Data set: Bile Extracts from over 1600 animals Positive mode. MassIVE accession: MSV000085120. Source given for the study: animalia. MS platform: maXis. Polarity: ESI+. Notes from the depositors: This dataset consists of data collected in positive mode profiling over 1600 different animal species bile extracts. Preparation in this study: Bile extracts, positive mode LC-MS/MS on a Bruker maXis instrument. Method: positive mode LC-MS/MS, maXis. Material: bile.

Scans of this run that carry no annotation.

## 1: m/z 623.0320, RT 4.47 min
540.0062 999
623.0320 930
477.9901 429
558.0164 354
393.9697 252
475.9935 230
455.9872 208
413.9763 153
415.9707 149
331.9531 147
541.0087 137
351.9606 96
269.9383 66
457.9834 66
289.9423 64
373.9648 61
291.9391 56
287.9450 53

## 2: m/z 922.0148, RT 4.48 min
922.0178 999
464.2766 225
465.2855 98
789.9915 57
464.2354 53
677.9500 30
382.1812 26
545.9631 25
466.2887 22
184.0554 22
790.9977 22
339.2556 20
404.2433 19
201.1663 19
420.2415 19
808.0125 19
482.2869 18
462.2487 18

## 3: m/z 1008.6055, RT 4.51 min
464.2819 999
522.2848 770
482.2924 427
465.2834 275
523.2886 225
500.3033 169
483.2950 130
466.2803 124
999.6091 94
504.2783 90
498.2850 86
462.2653 70
480.2747 68
524.2919 57
501.3047 49
1000.6091 49
516.3026 42
467.2864 38

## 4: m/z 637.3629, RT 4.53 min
114.0669 999
637.3613 716
619.3466 315
474.2581 213
506.2924 204
208.0666 122
349.2547 112
140.0377 102
620.3516 93
126.0218 84
331.2450 77
115.0686 75
475.2539 67
512.3469 65
507.2948 58
367.2528 54
350.2566 51
605.3333 48

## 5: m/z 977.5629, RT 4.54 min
464.2814 999
478.2599 970
479.2649 262
465.2837 237
482.2918 106
353.2509 87
480.2635 85
460.2516 76
335.2376 61
466.2804 54
126.0221 37
339.2673 37
208.0637 37
354.2487 37
479.1961 32
201.1625 25
342.1647 24
481.2714 19

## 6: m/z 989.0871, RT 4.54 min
464.2812 999
478.2617 446
482.2938 430
465.2839 310
500.3025 171
483.2961 148
479.2646 137
466.2865 99
501.2989 56
480.2639 51
484.2904 44
467.2878 24
522.2855 23
485.2874 17
977.5688 17
460.2613 15
502.2981 13
460.2349 13

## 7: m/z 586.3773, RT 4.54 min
138.0230 999
120.9940 296
255.2106 206
464.2827 190
269.1889 177
584.3668 165
271.2029 130
215.1771 127
139.1071 110
217.1586 110
273.2203 110
253.1922 108
171.1194 106
395.3364 105
443.2734 102
299.2451 100
548.3188 100
229.1997 98

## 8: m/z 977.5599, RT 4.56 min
478.2596 999
464.2804 981
465.2836 269
479.2650 249
353.2459 110
482.2874 89
480.2567 70
466.2816 69
460.2466 52
335.2353 48
339.2669 47
354.2489 39
126.0230 32
426.2932 28
483.2960 24
208.0639 24
201.1642 20
480.3263 19

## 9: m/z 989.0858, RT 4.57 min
464.2816 999
478.2601 522
482.2916 427
465.2843 290
500.3016 174
479.2639 136
483.2962 117
466.2816 104
480.2650 56
484.2960 53
522.2874 42
501.3085 40
464.1754 37
483.2405 26
502.3150 19
465.1901 18
467.2816 17
977.5634 17

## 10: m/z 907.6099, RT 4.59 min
354.2768 999
372.2871 695
464.2812 595
408.3087 254
337.2505 251
355.2805 217
390.2975 191
465.2869 175
373.2909 114
338.2581 114
409.3137 94
482.3029 75
319.2481 44
354.1852 38
227.1411 36
466.2776 35
374.2906 32
523.2971 29

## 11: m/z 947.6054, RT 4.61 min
464.2825 999
465.2864 331
478.2577 168
466.2848 99
339.2689 79
482.2924 73
448.2985 67
479.2654 51
480.2593 38
337.2600 28
126.0213 28
215.1794 27
309.2477 26
412.2871 25
467.2891 25
201.1638 24
430.2858 24
208.0650 23

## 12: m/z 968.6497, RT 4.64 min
464.2799 999
465.2828 272
482.2938 135
466.2921 92
483.2942 47
415.3226 42
433.3317 41
208.0635 27
201.1569 24
397.3120 23
500.2836 23
314.1408 22
467.2828 21
433.2996 20
340.2654 20
522.2857 17
478.2710 17
175.1499 16

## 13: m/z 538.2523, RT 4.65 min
538.2508 999
520.2351 207
148.0033 81
353.2450 73
502.2212 73
217.1582 50
521.2398 50
413.2560 48
484.2435 48
335.2378 44
395.2528 41
126.0226 36
395.3054 35
478.2538 33
520.1584 33
161.1270 33
213.1580 31
536.2337 30

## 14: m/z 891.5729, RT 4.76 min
446.2871 999
353.2476 295
335.2392 290
447.2909 266
307.2407 198
325.2528 169
430.2925 132
371.2548 130
343.2619 124
448.3054 112
428.2773 88
336.2418 79
354.2531 61
317.2278 56
287.2041 51
253.1556 48
355.2639 41
308.2462 40

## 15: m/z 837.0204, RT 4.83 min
504.3132 999
522.3237 701
505.3161 313
523.3258 227
540.3344 192
506.3150 89
558.3444 73
541.3355 71
524.3265 65
379.2962 61
580.3299 39
520.3067 36
502.2975 30
559.3495 26
507.3202 24
542.3383 21
380.2982 20
525.3302 19

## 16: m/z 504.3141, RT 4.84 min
504.3132 999
145.1001 810
159.1169 691
126.0239 682
379.2926 638
201.1640 611
199.1473 553
250.1092 526
161.1341 516
255.2069 481
213.1658 471
175.1498 465
173.1301 459
215.1787 455
227.1807 440
465.2851 392
253.1920 380
171.1206 372

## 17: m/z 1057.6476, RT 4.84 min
504.3132 999
522.3233 762
505.3153 328
523.3226 240
540.3354 176
464.2812 139
502.2964 137
520.3070 130
506.3102 91
541.3342 83
558.3461 69
524.3228 66
379.2993 57
538.3172 56
503.2906 38
465.2795 37
580.3170 36
521.3167 34

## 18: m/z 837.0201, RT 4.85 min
504.3129 999
522.3240 924
505.3163 346
523.3276 285
540.3332 189
520.3117 108
524.3270 93
502.2972 92
506.3155 92
379.2984 77
541.3384 63
558.3463 57
580.3273 57
521.3082 34
538.3237 33
503.3010 25
525.3304 23
559.3442 23

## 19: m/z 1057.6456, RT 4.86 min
504.3130 999
522.3257 940
505.3153 340
523.3268 332
520.3073 243
464.2804 221
502.2964 199
540.3310 175
521.3140 97
379.2973 94
503.3032 85
506.3163 84
538.3215 83
524.3236 72
465.2883 68
504.2261 66
541.3390 66
522.2204 64

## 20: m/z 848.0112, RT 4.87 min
580.3255 999
522.3261 830
504.3112 773
581.3317 318
505.3210 281
523.3301 258
562.3163 221
578.3134 142
540.3401 130
563.3170 121
582.3334 112
544.3065 106
524.3215 90
502.3004 84
506.3119 80
520.3081 80
526.2903 70
541.3397 61

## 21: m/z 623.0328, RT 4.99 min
540.0070 999
623.0309 974
477.9899 395
558.0129 299
475.9923 239
393.9678 230
455.9857 179
413.9758 158
415.9722 142
331.9502 130
541.0104 118
351.9587 110
457.9843 102
289.9429 72
395.9667 56
353.9543 54
478.9844 54
287.9476 53

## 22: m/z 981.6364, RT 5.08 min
413.3033 999
431.3134 829
432.3174 305
399.3221 283
381.3132 274
414.3064 256
464.2798 215
417.3351 194
383.3280 145
466.2951 134
157.0870 107
481.2895 97
395.2956 92
401.3411 91
363.3022 90
400.3260 87
253.1956 82
365.3153 78

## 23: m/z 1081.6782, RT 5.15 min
504.3127 999
506.3260 586
505.3164 337
522.3234 225
507.3307 167
524.3350 80
540.3339 76
523.3264 76
562.3171 51
502.2992 47
508.3315 44
379.2979 36
564.3264 29
563.3218 26
541.3362 25
503.3012 20
542.3447 20
520.3089 19

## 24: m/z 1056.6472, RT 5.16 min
504.3121 999
506.3259 451
505.3157 336
522.3222 251
507.3301 129
502.2976 99
540.3323 79
523.3258 77
524.3351 64
520.3061 47
503.3008 42
508.3279 34
379.2975 32
541.3370 28
538.3177 27
521.3099 19
457.3286 18
542.3397 18

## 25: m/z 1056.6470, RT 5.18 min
504.3123 999
506.3264 707
505.3160 319
502.2967 288
522.3215 238
507.3306 208
520.3079 145
503.3008 106
524.3368 98
540.3314 90
538.3178 87
523.3255 76
459.3421 67
441.3316 65
539.3070 62
508.3285 48
521.3097 47
481.2979 43

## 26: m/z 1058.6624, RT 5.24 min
506.3279 999
504.3128 438
507.3306 314
505.3168 154
524.3372 119
522.3243 108
508.3301 88
525.3422 40
523.3274 40
540.3325 34
481.2943 30
542.3495 23
459.3434 23
381.3124 19
509.3337 19
441.3357 18
463.2861 18
383.3272 17

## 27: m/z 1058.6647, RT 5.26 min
506.3281 999
504.3131 331
507.3319 324
524.3391 119
505.3154 110
508.3303 92
522.3250 78
525.3418 36
481.2967 30
523.3286 29
540.3329 24
542.3502 20
381.3135 18
509.3303 18
463.2819 17
459.3419 17
441.3332 17
201.1626 15

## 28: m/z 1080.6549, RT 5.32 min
506.3286 999
524.3393 321
507.3315 253
564.3317 183
504.3128 182
522.3239 96
542.3501 92
525.3428 81
562.3185 72
565.3351 64
508.3312 55
505.3187 55
540.3331 53
523.3276 31
563.3246 27
546.3238 26
543.3552 26
526.3423 21

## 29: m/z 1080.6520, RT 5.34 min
506.3279 999
524.3392 307
507.3311 257
564.3312 175
504.3127 173
522.3252 97
542.3491 78
525.3422 75
562.3163 67
565.3366 62
505.3181 61
508.3303 48
540.3339 41
546.3205 34
523.3252 26
543.3522 24
538.3160 21
563.3231 20

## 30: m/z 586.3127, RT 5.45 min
586.3166 999
584.2979 488
532.3511 64
568.3040 40
126.0245 34
227.1776 33
407.3361 32
532.3052 30
184.0717 29
173.1353 29
583.3046 27
533.3371 26
241.1988 25
566.2729 24
125.9965 23
145.1257 23
283.2454 23
490.2985 23

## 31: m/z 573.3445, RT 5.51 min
519.3137 999
520.3151 474
213.1645 261
241.1955 210
393.3065 182
255.2101 147
159.1203 120
411.2215 99
521.3129 91
227.1846 85
145.1031 77
253.1942 77
121.1000 76
394.3230 76
175.1471 70
365.3106 68
537.3350 66
215.1764 64

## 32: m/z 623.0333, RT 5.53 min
540.0062 999
623.0333 927
477.9883 478
558.0168 328
475.9937 259
393.9652 245
455.9864 204
413.9754 194
415.9706 166
331.9503 139
351.9609 130
541.0140 104
397.3100 77
478.9898 64
457.9785 60
291.9359 55
352.9391 55
269.9331 52

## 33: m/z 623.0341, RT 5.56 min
540.0071 999
623.0340 976
477.9905 414
558.0149 310
393.9716 221
475.9891 213
455.9875 209
413.9757 183
415.9752 158
541.0108 116
331.9548 110
351.9582 103
457.9847 70
289.9414 69
269.9388 57
274.9343 54
287.9469 46
416.9537 42

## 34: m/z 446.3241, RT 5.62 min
184.0770 999
145.1011 994
133.1006 975
411.2912 872
157.0988 834
131.0865 816
175.1460 783
161.1330 773
183.1087 773
144.0959 736
197.1288 732
201.1662 722
95.0864 675
143.0843 675
117.0707 666
239.1753 656
187.1160 652
225.1637 647

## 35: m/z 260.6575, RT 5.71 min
126.0222 999
133.1006 880
173.0971 190
147.1177 147
119.0871 131
161.1306 111
175.1124 99
175.1482 96
108.0101 95
105.0704 92
109.1009 87
128.0190 84
134.1040 83
157.1003 80
161.0952 78
131.0864 72
163.1114 59
149.0941 59

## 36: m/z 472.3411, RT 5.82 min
472.3383 999
144.1049 353
105.0710 319
131.0860 212
119.0746 177
145.0994 147
173.1281 145
187.1400 144
184.0740 124
146.1006 120
117.0723 116
185.1315 110
133.1035 109
183.1207 108
143.0878 104
187.1141 104
157.0504 103
109.1067 98

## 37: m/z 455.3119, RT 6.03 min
455.3075 999
453.2967 458
453.2362 58
313.2720 53
184.0768 40
159.0549 28
225.1626 27
159.1227 25
314.2839 25
350.9566 18
98.9676 17
165.0870 17
119.0863 16
135.0773 15
336.0741 15
181.1559 15
215.1205 15

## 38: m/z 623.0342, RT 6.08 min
540.0049 999
623.0304 911
477.9881 334
558.0166 262
475.9948 238
455.9851 219
393.9694 202
415.9732 182
413.9703 154
184.0717 152
541.0039 132
331.9529 127
351.9598 74
457.9813 72
289.9388 59
395.9668 56
290.9327 53
165.0962 52

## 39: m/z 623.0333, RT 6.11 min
623.0326 999
540.0059 966
477.9910 347
558.0210 321
475.9923 260
393.9717 218
455.9880 216
184.0736 206
413.9764 178
415.9710 136
331.9540 133
351.9544 107
541.0060 101
289.9439 81
457.9852 76
329.9596 63
478.9864 62
292.9177 58

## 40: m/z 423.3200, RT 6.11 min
423.3215 999
184.0752 498
144.1057 424
367.2724 415
109.1051 408
145.1007 408
123.1149 324
149.1338 289
121.0990 265
146.9865 254
147.1136 249
311.2118 228
125.0026 221
199.1620 221
201.1607 221
255.1561 219
247.2457 203
133.1024 200

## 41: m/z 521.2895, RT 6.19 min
184.0727 999
423.3198 914
148.0048 333
424.3199 206
486.2634 165
104.1071 115
425.3211 100
135.1187 93
185.0748 91
339.2888 85
125.0021 76
215.1813 71
147.1204 70
339.2631 66
405.3146 63
285.2656 62
441.3045 60
441.3390 59

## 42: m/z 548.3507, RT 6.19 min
184.0740 999
148.0043 480
530.3298 185
104.1045 141
142.9416 100
144.9350 73
546.2901 71
545.2737 69
531.3408 69
185.0777 66
124.9962 66
528.3140 57
473.2010 41
147.9518 38
109.1012 29
528.3653 28
474.1808 27
205.0457 26

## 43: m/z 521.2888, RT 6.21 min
184.0739 999
423.3172 580
148.0035 318
424.3249 150
486.2617 135
185.0812 119
443.3508 113
405.3092 106
104.1057 94
255.2147 76
339.2873 76
425.3406 71
271.2069 66
147.1128 64
424.2773 63
483.3506 59
369.3217 58
269.1911 55

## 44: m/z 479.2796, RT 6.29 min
381.3117 999
382.3165 343
341.3031 213
245.2249 211
175.1105 122
189.1620 119
161.0954 115
161.1348 105
109.1019 63
173.0969 53
399.3216 48
147.1175 48
163.1108 48
149.0949 47
189.1292 43
297.2235 42
145.1025 41
135.1145 41

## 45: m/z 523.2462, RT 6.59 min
341.3033 999
184.0735 855
142.9373 817
523.2450 522
354.3014 137
155.0110 130
104.1081 125
173.0200 113
98.9834 100
342.3105 75
148.0034 70
109.1037 62
185.0739 56
97.1038 52
160.9505 51
144.9352 48
258.1148 44
124.9989 37

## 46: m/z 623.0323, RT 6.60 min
623.0343 999
540.0033 929
477.9892 406
558.0158 376
455.9882 222
415.9735 213
475.9954 209
393.9709 194
331.9532 167
413.9758 163
541.0074 107
184.0737 95
351.9615 72
287.9456 68
290.9263 67
457.9810 67
291.9433 62
269.9388 62

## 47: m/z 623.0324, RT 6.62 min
540.0075 999
623.0331 881
477.9886 453
558.0184 367
393.9704 292
455.9852 279
475.9912 255
413.9772 199
415.9683 161
541.0080 146
331.9530 132
351.9607 122
184.0733 110
291.9359 94
457.9801 90
289.9357 80
309.9533 77
329.9630 75

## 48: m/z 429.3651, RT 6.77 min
165.0911 999
166.0965 155
294.1313 136
184.0722 106
165.0597 98
187.1517 86
205.1238 75
179.1043 69
228.9837 64
427.2523 61
165.0305 61
121.1079 59
111.1203 59
339.2277 52
96.0856 50
205.1040 48
197.1264 47
337.2066 47

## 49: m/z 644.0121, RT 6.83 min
469.3610 999
470.3643 301
199.0212 192
165.0908 81
184.0748 77
471.3702 51
468.3588 48
148.0034 47
461.2013 39
470.2601 36
163.0002 35
469.2568 34
644.0086 33
465.3572 30
165.0626 29
264.2459 29
125.0028 27
517.2831 27

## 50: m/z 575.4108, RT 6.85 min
575.4068 999
184.0708 122
146.9763 61
197.1386 56
148.0053 53
111.0839 51
153.0485 48
153.1417 48
336.6940 47
265.2483 46
343.1894 43
171.1038 42
542.2897 41
361.1822 40
165.0432 40
265.2083 39
336.0539 39
453.2538 39

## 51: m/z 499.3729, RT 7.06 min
499.3719 999
184.0725 127
496.4123 98
201.1619 77
497.4113 68
464.2791 56
208.0634 56
147.1188 55
163.1449 54
337.2403 50
497.3448 44
241.1979 40
123.0765 37
175.1140 36
313.2654 36
161.1457 34
126.0242 30
280.2281 30

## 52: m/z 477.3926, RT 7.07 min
225.0432 999
299.0630 951
223.0632 695
381.3061 344
147.1137 240
109.1005 220
199.1434 179
171.1195 166
227.1811 160
285.0135 157
363.2940 155
173.1308 146
224.0639 142
227.0159 140
255.2131 133
300.0692 130
325.2437 127
119.0856 124

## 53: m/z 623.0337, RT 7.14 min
540.0060 999
623.0335 900
477.9852 389
558.0139 323
475.9950 268
455.9888 248
393.9739 237
415.9752 201
184.0718 146
331.9505 137
541.0079 128
351.9601 116
413.9755 114
289.9342 111
311.9378 80
287.9464 78
457.9884 76
125.9913 61

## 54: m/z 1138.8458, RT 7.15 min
810.5961 999
811.5995 479
751.5253 251
146.9809 129
812.6035 116
752.5242 103
627.5300 101
808.5793 76
628.5289 54
809.5903 36
811.4557 32
813.6071 25
184.0767 25
164.9930 24
605.5479 23
753.5397 22
749.5114 22
751.3743 19

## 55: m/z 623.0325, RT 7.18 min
623.0350 999
540.0047 939
558.0180 428
477.9889 353
393.9668 332
455.9842 308
475.9908 293
184.0749 208
413.9763 198
331.9497 175
415.9653 141
541.0099 135
351.9551 131
289.9442 92
204.9690 82
457.9828 77
395.9682 72
329.9562 55

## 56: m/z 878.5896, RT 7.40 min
184.0714 999
810.5995 523
146.9830 450
751.5262 276
811.5924 231
627.5281 206
752.5251 196
810.5373 154
605.5497 143
628.5339 142
812.5886 122
185.0728 75
627.4783 75
216.9189 74
467.2401 69
753.4728 69
751.3563 55
265.2612 54

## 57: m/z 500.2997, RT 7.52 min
364.1754 999
346.1590 330
365.1785 251
184.0753 115
208.0654 69
347.1540 64
364.0987 63
300.1610 62
366.1820 45
464.2721 43
233.0893 40
500.2953 40
161.0977 38
211.1416 37
285.1479 37
318.1794 34
318.1575 32
364.0109 28

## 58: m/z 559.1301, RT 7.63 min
559.1281 999
225.0601 39
299.0431 25
226.0447 23
305.0104 20
227.0252 18
300.0583 18
301.0600 16
302.0586 16
151.1527 15
357.0671 15
223.0536 15
224.0574 13
285.0165 13
283.0253 12
286.0149 12
148.0035 12
216.9245 11

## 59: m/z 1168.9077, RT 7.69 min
810.5980 999
811.6028 485
751.5275 227
812.6052 108
752.5281 103
627.5259 93
808.5777 87
146.9814 86
809.5815 52
628.5374 36
813.6071 33
808.5118 26
753.5304 26
605.5521 21
749.5173 16
184.0712 14
810.3176 11
750.5069 11

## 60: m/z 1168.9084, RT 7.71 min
810.5967 999
811.6036 540
751.5237 217
812.6069 125
146.9816 121
627.5303 108
752.5294 106
808.5784 93
809.5699 38
628.5345 29
753.5343 27
605.5482 22
749.5041 20
750.5010 19
813.6035 19
625.5162 19
184.0690 16
606.5705 13

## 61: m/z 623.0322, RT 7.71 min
623.0333 999
540.0031 927
477.9815 465
558.0182 259
393.9693 252
475.9924 233
331.9521 181
455.9809 177
541.0137 177
413.9716 124
351.9592 114
395.9642 87
415.9603 86
478.9818 82
557.9436 76
204.9760 67
559.0081 63
457.9730 62

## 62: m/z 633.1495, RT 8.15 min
633.1473 999
184.0754 49
226.9550 31
285.0101 26
299.0667 25
286.0048 22
356.0742 21
225.0580 18
358.0677 17
357.0683 16
149.0403 14
301.0553 14
361.0285 12
630.3639 11
631.3945 11
105.0775 11
223.0650 11
294.8702 10

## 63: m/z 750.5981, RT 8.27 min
413.2630 999
184.0731 352
414.2674 300
301.1362 104
146.9824 63
361.2694 54
387.2831 50
415.2715 49
171.0039 36
413.1665 34
359.2498 30
302.1386 27
360.2652 25
226.9550 25
611.5381 24
164.0082 24
131.0794 22
189.0040 22

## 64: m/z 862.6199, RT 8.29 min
264.2677 999
184.0733 349
520.5057 277
265.2698 251
282.2706 118
252.2692 109
521.5196 85
207.9980 63
502.4906 55
652.4612 45
844.6381 44
97.0305 38
256.2527 38
146.9811 33
185.0777 32
521.4254 31
265.2332 30
413.2626 30

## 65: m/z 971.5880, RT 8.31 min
897.5181 999
971.5845 644
898.5091 327
938.6064 287
939.6104 222
184.0765 204
146.9832 192
898.4431 169
858.4564 146
899.5368 135
915.5299 131
857.4314 110
810.5829 95
859.4605 89
916.4755 85
869.5253 84
896.5129 77
776.5981 77

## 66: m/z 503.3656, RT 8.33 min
503.3676 999
252.8773 64
471.3292 60
429.3165 51
472.3209 43
119.0598 40
341.2579 32
216.1847 31
184.8344 30
447.2663 29
111.0476 29

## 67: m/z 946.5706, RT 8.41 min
810.6036 999
146.9816 774
184.0685 364
627.5360 348
811.5982 323
751.5318 192
752.4890 163
809.5967 154
752.5215 148
628.5260 138
808.5004 132
200.9592 127
808.5638 122
808.6069 120
812.5881 117
629.5430 117
485.3490 116
605.5474 115

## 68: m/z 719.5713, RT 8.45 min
184.0729 999
264.2685 451
265.2705 135
518.4881 82
252.2663 72
185.0753 67
282.2716 51
519.4849 31
520.5040 27
536.5063 27
266.2869 22
537.4883 20
254.2506 19
272.2656 16
253.2674 15
300.2764 15
282.2391 14
378.9054 14

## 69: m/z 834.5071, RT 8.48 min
184.0738 999
693.4871 880
146.9811 644
164.0106 624
653.5474 482
694.4977 374
120.9649 316
834.5139 283
652.5924 276
776.5920 271
649.5127 256
777.5406 207
791.4662 169
777.6024 163
695.4827 156
650.5041 151
654.5524 148
463.2248 147

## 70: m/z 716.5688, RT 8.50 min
264.2671 999
184.0732 686
252.2658 197
265.2712 193
282.2781 135
518.4933 115
536.5032 66
519.4919 59
253.2722 40
272.2463 38
185.0770 37
266.2764 37
518.4239 32
520.5120 29
506.4907 27
254.2527 26
283.2818 26
125.0022 21

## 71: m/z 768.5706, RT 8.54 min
184.0732 999
725.5575 792
666.4802 599
627.5352 421
726.5652 324
542.4916 321
146.9802 292
667.4803 228
628.5340 172
751.5177 158
542.4520 134
752.4943 122
752.5438 110
185.0754 88
341.2956 87
627.4592 84
543.4987 81
726.4917 76

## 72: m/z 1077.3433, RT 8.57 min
725.5533 999
726.5544 397
666.4802 173
727.5615 105
667.4855 66
542.4911 24
728.5661 24
668.4891 19
184.0687 10

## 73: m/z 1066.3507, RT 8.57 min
184.0724 999
725.5521 508
703.5704 392
726.5584 228
704.5759 172
666.4792 92
185.0758 67
727.5534 50
705.5770 39
667.4883 37
725.4060 26
793.5374 14
542.4902 14
198.0900 13
728.5651 12
706.5785 12
668.4779 11

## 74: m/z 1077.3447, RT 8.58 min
725.5529 999
726.5571 452
666.4810 174
727.5554 95
667.4796 76
725.3670 27
542.4870 21
668.4847 20
728.5695 19
184.0728 16
